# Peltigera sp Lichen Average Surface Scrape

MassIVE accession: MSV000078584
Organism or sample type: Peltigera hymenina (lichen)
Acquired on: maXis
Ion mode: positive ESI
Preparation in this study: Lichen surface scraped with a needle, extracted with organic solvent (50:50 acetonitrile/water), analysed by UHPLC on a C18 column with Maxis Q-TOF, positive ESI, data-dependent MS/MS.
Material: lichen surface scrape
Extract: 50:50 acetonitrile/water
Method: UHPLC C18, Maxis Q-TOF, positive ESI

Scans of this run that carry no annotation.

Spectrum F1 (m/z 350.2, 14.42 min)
46.5  24
91.0  24
119.1  30
119.9  22
121.1  25
136.8  26
144.1  24
161.9  33
164.7  26
169.2  30
183.4  32
199.9  24
213.8  23
219.2  25
236.4  24
249.2  22
261.2  23
269.3  29
275.2  28
289.2  22
293.6  27
302.0  24
307.9  23
328.2  22
339.3  31
350.2  100
350.3  39
350.3  26

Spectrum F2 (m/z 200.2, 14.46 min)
49.2  5
50.7  5
63.3  5
63.8  6
96.1  5
100.1  7
112.6  5
117.1  6
117.9  10
120.8  5
121.3  6
124.8  6
128.9  14
140.7  7
144.0  7
149.4  5
150.1  6
151.4  7
155.6  7
159.0  11
159.9  5
160.0  5
171.0  5
177.0  9
185.4  6
190.1  7
198.1  5
200.2  100

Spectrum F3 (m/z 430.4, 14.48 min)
117.1  6
123.1  7
146.1  6
149.1  6
159.0  6
188.1  6
207.9  6
227.9  6
229.1  6
253.9  6
269.7  7
283.2  7
295.9  6
309.3  7
310.7  6
311.3  35
312.3  14
327.8  7
332.4  6
360.2  6
383.9  6
391.2  7
394.8  7
410.4  6
411.1  8
428.2  8
430.4  100
430.5  7

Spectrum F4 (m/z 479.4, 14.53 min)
79.1  5
117.0  5
141.7  5
196.9  4
201.1  4
207.1  4
215.0  4
231.1  4
248.1  5
315.7  4
316.9  5
321.3  7
322.4  6
377.3  4
402.6  5
405.4  4
407.1  5
421.4  12
441.3  6
443.0  5
450.2  4
461.4  19
462.4  6
476.2  4
476.3  5
477.0  4
479.3  7
479.4  100

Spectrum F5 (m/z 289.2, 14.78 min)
80.0  6
95.7  5
97.1  6
100.2  6
126.0  6
146.1  6
147.0  6
150.4  5
153.2  7
177.0  23
181.7  6
184.9  7
205.1  7
207.9  6
209.8  5
213.2  7
213.4  6
232.4  6
233.1  21
248.5  5
252.7  7
263.9  5
265.1  6
269.0  6
281.9  6
286.4  5
289.1  6
289.2  100

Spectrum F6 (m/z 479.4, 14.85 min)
100.9  4
152.0  4
173.1  5
221.9  4
233.2  5
237.1  4
239.2  5
251.2  17
283.0  4
287.7  4
300.3  4
321.3  7
322.3  6
350.6  4
357.1  4
421.4  16
422.4  5
424.4  6
441.3  4
446.6  4
457.2  4
461.4  20
462.4  10
468.5  4
476.4  4
477.4  5
479.3  4
479.4  100

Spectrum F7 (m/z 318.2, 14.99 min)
86.9  11
111.1  8
116.1  11
131.2  7
147.1  11
161.9  8
173.0  8
174.9  9
184.0  8
210.6  8
210.8  8
225.6  9
258.4  7
264.4  7
271.3  9
276.2  8
280.1  7
284.0  8
294.6  9
294.9  11
298.4  8
309.7  7
315.9  11
316.2  8
316.2  7
316.3  9
318.2  100
318.3  15

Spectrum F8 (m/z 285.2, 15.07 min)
45.6  5
66.2  3
76.6  4
88.7  4
101.7  4
123.2  4
127.6  4
147.1  4
170.9  4
176.6  4
177.3  6
185.1  4
186.1  4
190.9  4
200.0  4
210.9  7
236.8  4
243.4  4
245.0  4
249.9  5
253.3  5
253.5  4
260.9  5
283.2  11
283.3  4
285.1  4
285.1  4
285.2  100

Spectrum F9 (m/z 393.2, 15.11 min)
96.8  8
122.1  9
123.0  8
180.2  7
191.8  8
252.1  7
252.3  9
259.1  7
264.9  8
278.1  9
280.1  11
287.0  8
289.9  8
291.0  8
297.4  7
304.2  8
313.2  7
333.0  8
338.2  7
352.1  7
365.7  9
375.3  7
390.3  17
391.2  7
391.2  7
391.2  12
393.2  100
393.3  13

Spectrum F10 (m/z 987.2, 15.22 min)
85.0  6
102.2  6
117.9  7
161.6  7
172.8  6
173.0  82
174.0  22
175.0  6
180.6  6
192.0  7
205.1  7
206.5  7
323.1  19
388.6  7
410.3  7
493.7  6
505.1  100
505.8  6
506.1  20
506.2  7
509.4  10
591.1  7
602.7  6
696.9  8
748.5  8
805.2  6
844.9  6
900.0  7

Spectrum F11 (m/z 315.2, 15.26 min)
100.0  6
113.1  6
159.1  6
163.1  6
173.7  5
174.0  7
174.9  5
189.0  6
189.2  6
190.2  7
195.1  8
238.9  5
250.9  7
252.1  6
253.2  5
254.9  6
257.1  5
258.3  6
267.3  6
268.1  7
277.0  6
294.2  7
308.0  5
313.2  6
313.2  32
315.2  100
315.2  10
315.2  6

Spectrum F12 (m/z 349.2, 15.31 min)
53.0  3
56.9  3
104.2  3
129.6  3
131.3  4
140.5  3
141.1  3
158.9  3
178.3  3
202.1  3
207.6  3
207.9  3
209.6  4
210.9  4
249.2  3
251.2  3
263.1  3
281.9  3
295.6  3
301.7  3
306.2  3
319.6  3
326.5  3
327.1  3
335.8  3
347.3  5
349.0  3
349.2  100

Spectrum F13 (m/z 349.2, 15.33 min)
48.7  3
70.2  3
127.6  3
159.0  3
160.6  3
176.5  4
200.7  4
241.2  3
242.9  3
251.2  3
266.5  3
281.9  3
291.8  3
292.1  3
294.4  3
298.8  3
307.6  3
308.1  3
308.9  3
310.7  4
325.8  3
332.2  3
340.3  3
349.0  3
349.0  3
349.2  100
349.3  4
349.3  3

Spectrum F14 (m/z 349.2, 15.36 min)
84.8  3
117.5  3
119.7  4
124.4  3
130.4  4
154.9  3
172.9  4
186.8  4
192.2  3
201.7  3
237.2  3
244.7  4
251.4  4
274.5  3
280.9  3
292.5  3
301.2  3
314.3  4
318.2  3
325.2  3
325.9  3
331.3  4
332.0  3
337.6  4
346.3  3
349.0  4
349.2  100
349.3  3

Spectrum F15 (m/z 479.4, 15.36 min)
98.4  8
129.5  8
143.1  9
173.0  10
174.0  8
190.9  9
221.1  9
225.1  13
254.4  10
279.1  9
319.3  8
321.3  36
322.3  10
366.1  8
385.2  9
405.4  8
421.4  21
422.4  15
448.0  10
450.8  8
461.4  47
462.4  36
473.1  10
477.3  13
477.4  8
477.4  8
479.3  14
479.4  100

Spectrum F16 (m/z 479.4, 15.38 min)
85.9  5
125.1  6
147.1  4
151.0  5
165.1  4
225.1  9
236.2  5
273.2  4
321.3  16
322.0  4
322.3  6
344.1  4
355.0  4
372.2  4
378.2  4
403.3  4
421.4  14
422.4  10
423.4  5
458.7  4
459.4  4
461.4  34
462.4  16
464.4  6
477.3  9
477.4  11
479.2  6
479.4  100

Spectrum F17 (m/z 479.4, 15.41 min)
58.8  3
199.1  3
225.1  3
235.2  3
271.9  3
276.1  3
319.9  3
321.3  8
322.3  4
324.4  3
326.5  3
332.8  3
376.0  3
381.1  3
421.4  9
422.4  5
423.0  3
424.3  3
436.7  3
457.0  3
461.4  18
461.7  3
462.4  5
464.4  3
477.2  3
477.3  6
479.4  100
479.6  3

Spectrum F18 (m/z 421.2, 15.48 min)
141.1  4
148.0  5
167.0  4
181.1  4
191.0  4
192.5  4
203.1  4
203.2  4
213.1  4
221.1  6
221.5  5
247.9  4
300.9  4
319.0  4
321.1  6
322.1  7
340.7  4
347.8  5
350.0  5
377.2  4
377.3  5
379.7  4
380.9  4
418.3  5
419.2  8
421.1  5
421.2  100
421.3  5

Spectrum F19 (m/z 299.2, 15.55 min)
49.0  8
109.1  8
121.5  7
137.1  7
139.1  8
142.0  7
161.1  9
165.1  7
179.1  7
182.9  7
183.1  7
185.1  8
212.2  9
222.4  9
239.0  10
256.9  7
257.1  8
263.2  7
275.3  10
278.2  8
279.2  10
281.3  10
283.2  14
293.2  8
297.2  8
299.1  8
299.2  100
299.3  10

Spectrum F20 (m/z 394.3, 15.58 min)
90.2  3
122.1  3
144.8  3
153.6  3
173.7  3
175.1  3
176.6  3
212.0  3
219.7  3
226.9  3
235.4  3
252.4  3
257.1  3
259.0  3
261.1  3
285.1  4
297.1  3
331.8  3
337.2  3
349.1  3
354.4  3
357.1  3
377.2  3
392.3  19
392.4  3
394.2  13
394.3  100
394.4  3

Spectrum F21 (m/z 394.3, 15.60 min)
79.0  4
109.1  4
154.1  4
158.4  4
169.9  4
175.1  3
183.2  3
183.4  3
199.8  4
204.1  3
222.2  3
246.4  4
283.9  3
301.1  3
306.2  4
308.2  4
320.2  3
325.1  4
332.4  3
340.9  4
341.0  4
345.9  5
348.6  3
353.2  3
391.3  5
392.3  15
394.2  15
394.3  100

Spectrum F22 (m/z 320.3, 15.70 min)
141.7  7
143.1  10
145.6  7
163.1  8
176.0  7
199.1  8
231.1  8
231.3  13
233.1  11
239.0  8
239.9  8
251.7  9
254.9  9
258.2  7
259.2  6
273.2  7
277.1  8
277.1  11
279.1  8
282.6  9
300.2  8
318.2  10
318.3  5
320.2  8
320.3  100

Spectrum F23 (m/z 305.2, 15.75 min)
76.9  2
111.3  2
128.0  3
132.8  2
143.7  3
146.2  2
149.0  10
155.2  2
157.0  2
158.2  3
165.2  2
175.1  2
186.3  3
194.9  2
203.9  2
205.0  3
211.7  2
212.7  2
223.2  3
231.7  2
242.8  3
246.3  3
264.9  2
289.9  2
302.2  2
303.3  2
305.2  100
305.2  2

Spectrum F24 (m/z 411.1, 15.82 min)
71.3  5
87.5  5
125.1  5
135.0  4
156.2  4
158.1  5
171.4  5
211.1  4
222.1  5
245.2  5
268.0  5
271.1  5
294.7  5
314.5  5
328.8  5
335.7  4
352.2  6
354.8  6
371.2  4
380.7  5
381.7  5
390.2  5
404.2  4
408.3  8
411.0  5
411.1  100
411.3  9
411.3  7

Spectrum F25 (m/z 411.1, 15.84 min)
111.1  2
151.7  2
173.1  2
175.2  2
176.5  2
201.7  2
216.7  2
224.0  2
250.2  2
267.2  2
279.1  2
295.3  2
299.2  2
299.5  2
311.6  2
342.3  2
344.1  2
360.7  2
371.2  3
398.2  2
398.9  2
400.5  2
408.3  3
409.2  3
409.4  2
411.0  2
411.1  100
411.2  2

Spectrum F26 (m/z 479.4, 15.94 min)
50.3  7
58.9  10
70.8  7
125.1  14
199.2  9
225.1  15
228.2  7
238.0  8
268.2  8
275.1  7
279.2  8
301.1  7
321.3  12
322.3  7
326.8  7
331.1  8
333.3  7
334.6  9
421.4  26
422.4  18
423.4  7
461.1  8
461.4  55
462.4  37
463.4  12
464.4  12
477.3  7
479.4  100

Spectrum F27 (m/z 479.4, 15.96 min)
52.3  3
96.3  3
125.1  3
242.1  4
246.5  3
256.3  3
264.9  3
314.6  4
319.3  5
321.3  5
339.2  3
351.2  3
358.2  3
368.1  3
421.4  7
422.4  6
429.5  4
437.0  3
441.5  4
446.8  3
461.4  27
462.4  14
463.4  5
464.4  3
477.4  6
477.5  3
479.2  3
479.4  100

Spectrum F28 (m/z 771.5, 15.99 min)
268.1  5
296.9  5
298.2  5
301.1  9
352.4  5
422.9  5
426.1  6
493.9  7
495.4  5
497.3  5
502.2  5
534.9  5
538.9  5
566.9  4
602.4  5
636.9  5
637.8  6
637.9  5
659.9  6
685.4  5
723.1  6
749.8  5
757.1  6
762.6  6
769.3  6
769.5  4
771.4  5
771.5  100

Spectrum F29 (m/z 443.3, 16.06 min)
108.6  7
113.9  6
147.2  7
173.1  6
226.9  6
227.2  7
238.9  7
250.2  6
260.1  7
264.6  8
287.9  7
305.0  7
320.5  6
332.8  6
367.4  6
373.1  7
386.3  6
397.2  6
404.4  7
423.4  6
425.2  7
435.7  9
439.9  8
440.3  6
440.4  7
441.3  24
441.3  27
443.3  100

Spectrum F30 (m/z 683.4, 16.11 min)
202.1  2
205.3  2
215.0  2
229.1  2
233.8  2
265.1  2
271.2  2
287.1  2
297.2  4
301.1  2
306.1  2
309.2  2
336.7  2
377.1  2
407.3  2
413.7  2
437.2  2
491.1  2
541.4  2
576.4  2
597.3  2
598.3  2
635.0  2
643.1  2
668.6  2
681.9  4
683.4  100
683.8  2

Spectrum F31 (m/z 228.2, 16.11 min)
62.7  6
94.8  7
102.1  7
109.4  7
110.9  7
111.3  6
115.1  8
131.0  7
133.0  7
134.3  8
142.0  8
145.1  8
145.9  21
145.9  6
146.9  8
153.0  7
155.9  8
163.9  14
170.1  7
172.9  6
185.0  7
187.0  6
187.0  8
195.1  7
216.7  7
222.1  7
228.1  8
228.2  100

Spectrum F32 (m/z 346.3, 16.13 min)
51.7  52
59.4  70
82.5  58
148.9  65
199.0  64
212.2  67
213.6  52
220.0  68
284.1  58
295.0  59
302.1  68
302.2  57
307.2  61
307.3  74
312.9  64
331.3  51
346.3  100

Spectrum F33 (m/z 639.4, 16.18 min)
124.1  2
156.1  3
199.0  2
227.1  2
301.1  3
307.5  2
311.1  2
330.9  2
332.0  2
346.5  3
355.3  2
392.2  2
397.0  2
414.8  2
515.1  3
549.9  2
553.3  3
559.4  3
571.1  2
572.7  2
581.0  2
591.2  2
603.3  2
617.0  2
635.2  2
639.3  2
639.4  100
639.8  2

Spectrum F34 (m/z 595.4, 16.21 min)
94.3  2
111.0  2
113.5  2
127.0  1
173.1  2
206.3  2
243.1  1
245.2  2
298.9  2
301.0  2
309.0  1
313.3  2
319.2  2
344.8  2
352.8  2
433.3  2
463.9  2
469.2  3
509.3  4
527.7  2
553.0  2
563.4  1
587.0  2
591.9  2
593.0  2
595.2  1
595.3  2
595.4  100

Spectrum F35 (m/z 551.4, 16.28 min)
70.9  3
93.5  2
109.2  3
186.1  3
199.1  2
215.1  5
261.1  2
287.2  2
302.2  2
325.4  3
334.6  3
341.3  2
389.0  2
391.9  3
414.2  2
426.2  2
438.4  2
440.8  2
465.2  3
486.7  2
490.5  2
511.1  2
540.8  2
546.1  2
548.3  3
549.4  3
551.4  100
551.5  2

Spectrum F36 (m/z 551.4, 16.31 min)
98.0  5
106.1  6
138.9  5
156.4  6
159.1  6
171.1  6
173.2  5
182.6  6
186.1  6
186.7  5
199.0  5
199.1  7
215.1  6
303.1  5
305.5  6
405.3  5
465.3  9
466.2  6
470.5  7
491.4  5
506.2  5
536.0  7
537.0  6
544.5  5
549.3  5
551.4  100
551.4  14
551.5  5

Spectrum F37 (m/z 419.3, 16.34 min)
100.1  7
130.2  10
149.0  10
165.1  8
173.1  9
193.1  7
193.7  8
209.2  8
213.1  9
220.9  8
256.9  7
293.1  9
310.8  7
313.2  7
349.2  10
353.2  7
361.2  7
365.2  8
373.1  12
379.4  9
408.8  10
413.7  10
415.0  11
419.3  100

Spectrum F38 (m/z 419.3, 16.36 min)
102.2  6
127.0  10
165.1  10
193.0  7
194.1  9
195.1  7
210.1  8
219.1  6
255.1  7
265.4  8
277.9  6
281.9  6
293.1  6
296.6  6
307.2  6
317.2  17
348.9  6
349.2  7
350.2  6
350.2  7
354.2  6
357.9  6
363.8  6
399.2  6
417.3  8
417.5  7
419.0  6
419.3  100

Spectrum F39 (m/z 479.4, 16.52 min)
102.8  3
122.7  3
125.1  3
151.2  3
169.1  3
200.5  3
208.2  2
225.1  7
230.0  2
296.9  3
299.3  3
307.7  3
349.6  3
403.4  3
417.1  3
421.4  5
423.4  3
428.3  3
446.8  2
461.4  27
462.4  14
463.4  4
476.3  5
476.4  3
477.3  2
477.6  3
479.4  4
479.4  100

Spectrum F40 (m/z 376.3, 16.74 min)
47.7  5
112.1  4
153.7  4
183.3  4
199.1  4
202.0  5
211.3  4
228.3  4
265.7  3
273.3  3
275.3  4
276.7  3
294.3  4
298.3  3
309.2  10
310.2  3
312.5  4
329.2  5
359.5  4
363.2  3
370.6  4
373.3  3
374.3  3
376.1  4
376.3  3
376.3  100
376.4  4
376.4  4

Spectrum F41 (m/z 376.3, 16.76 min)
125.1  5
149.4  5
183.9  5
197.2  6
199.1  5
201.2  5
217.3  7
227.0  7
233.1  5
251.2  6
255.1  5
285.6  4
309.2  4
309.2  12
309.2  5
311.2  6
311.3  5
318.7  5
329.2  7
357.2  5
363.4  5
369.3  5
371.2  6
371.6  4
374.3  4
376.2  7
376.3  4
376.3  100

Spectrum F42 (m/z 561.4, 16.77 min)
87.7  11
107.1  11
173.1  9
184.1  10
184.9  8
202.3  8
217.1  8
251.1  11
269.0  7
299.9  8
301.1  8
329.2  6
343.2  7
448.0  9
474.0  8
500.2  7
502.4  7
519.2  8
529.8  9
559.1  7
559.4  8
561.1  5
561.4  100

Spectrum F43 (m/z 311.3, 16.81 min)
49.7  3
54.4  4
57.6  4
65.0  3
73.8  4
104.6  4
112.1  3
130.2  3
149.0  4
169.1  4
170.8  3
181.0  3
187.1  4
187.2  5
207.0  3
221.2  3
239.7  3
255.4  4
258.9  3
260.9  4
268.1  3
300.7  3
309.1  3
309.2  21
309.5  3
311.1  4
311.2  20
311.3  100

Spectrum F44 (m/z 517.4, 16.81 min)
61.3  6
135.0  6
136.1  11
205.0  10
211.0  9
225.0  8
225.1  8
227.0  8
237.1  10
239.1  8
244.7  9
265.0  7
276.3  11
278.3  6
281.1  9
293.6  6
362.9  7
376.3  5
472.2  7
472.3  9
493.2  7
501.8  7
502.2  8
511.8  7
514.3  7
515.4  9
517.4  100
517.5  5

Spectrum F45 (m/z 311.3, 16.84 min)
67.1  7
92.9  7
99.9  8
108.8  6
112.3  9
157.3  8
167.8  8
172.1  6
173.1  8
174.6  8
175.1  9
183.4  8
183.9  8
197.7  6
223.1  7
233.6  8
242.4  7
256.4  8
270.7  7
278.1  6
284.3  7
291.5  6
292.2  9
300.3  8
300.6  6
309.0  9
309.2  91
311.3  100

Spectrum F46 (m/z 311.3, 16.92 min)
55.5  7
99.1  7
152.0  6
155.1  6
165.1  10
187.1  6
187.9  7
201.3  8
217.3  8
218.0  6
221.0  6
239.0  11
251.3  7
251.9  6
252.8  6
257.0  6
266.3  6
268.0  8
293.2  6
294.3  6
296.1  7
298.2  6
309.1  8
309.2  76
310.9  6
311.0  7
311.2  11
311.3  100

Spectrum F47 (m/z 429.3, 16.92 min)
65.6  8
106.4  5
137.1  5
147.1  6
150.1  5
159.0  6
161.1  5
168.1  6
173.1  5
182.9  7
226.9  7
252.2  5
254.1  5
257.1  6
283.2  5
296.2  5
305.8  6
329.2  5
332.7  5
345.3  6
350.4  5
405.4  5
408.7  5
426.4  5
427.3  6
429.1  5
429.2  6
429.3  100

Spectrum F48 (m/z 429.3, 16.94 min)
64.0  7
91.1  7
123.1  7
147.1  6
149.1  7
173.1  7
179.2  6
201.2  7
246.1  6
246.5  6
264.2  6
331.2  7
343.1  5
357.2  6
373.9  7
386.8  7
389.0  6
391.0  6
393.2  7
408.1  6
409.3  12
409.4  7
411.4  7
413.3  6
422.1  7
427.3  9
429.3  100
429.4  8

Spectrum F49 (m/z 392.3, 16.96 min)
56.4  5
83.1  6
97.5  5
131.1  5
155.1  5
155.9  6
161.1  5
172.0  7
172.1  15
176.2  7
192.3  5
209.1  6
240.0  6
246.0  5
250.2  5
252.9  7
267.1  5
268.2  6
274.2  6
279.9  5
290.1  5
290.7  5
297.2  5
346.1  6
346.4  6
353.0  6
392.2  6
392.3  100

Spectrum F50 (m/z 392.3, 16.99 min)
142.1  9
147.3  7
149.0  10
155.1  8
157.1  8
160.1  7
162.9  7
172.1  7
173.1  7
182.2  9
208.1  8
249.2  7
253.2  8
253.9  7
277.1  8
297.2  7
344.2  10
350.3  9
350.8  7
353.2  7
358.7  7
368.2  9
372.0  8
375.2  8
377.3  10
390.3  9
390.4  8
392.3  100

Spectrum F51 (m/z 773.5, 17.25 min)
153.1  3
185.0  3
207.2  3
219.2  3
226.9  7
230.8  3
237.2  3
266.0  4
270.3  3
277.2  3
298.0  3
311.3  3
407.1  3
430.9  8
433.7  3
453.3  4
461.6  3
465.0  3
473.3  3
495.3  15
496.3  5
497.3  4
498.9  7
507.8  3
519.3  10
769.7  3
773.5  100
773.8  4
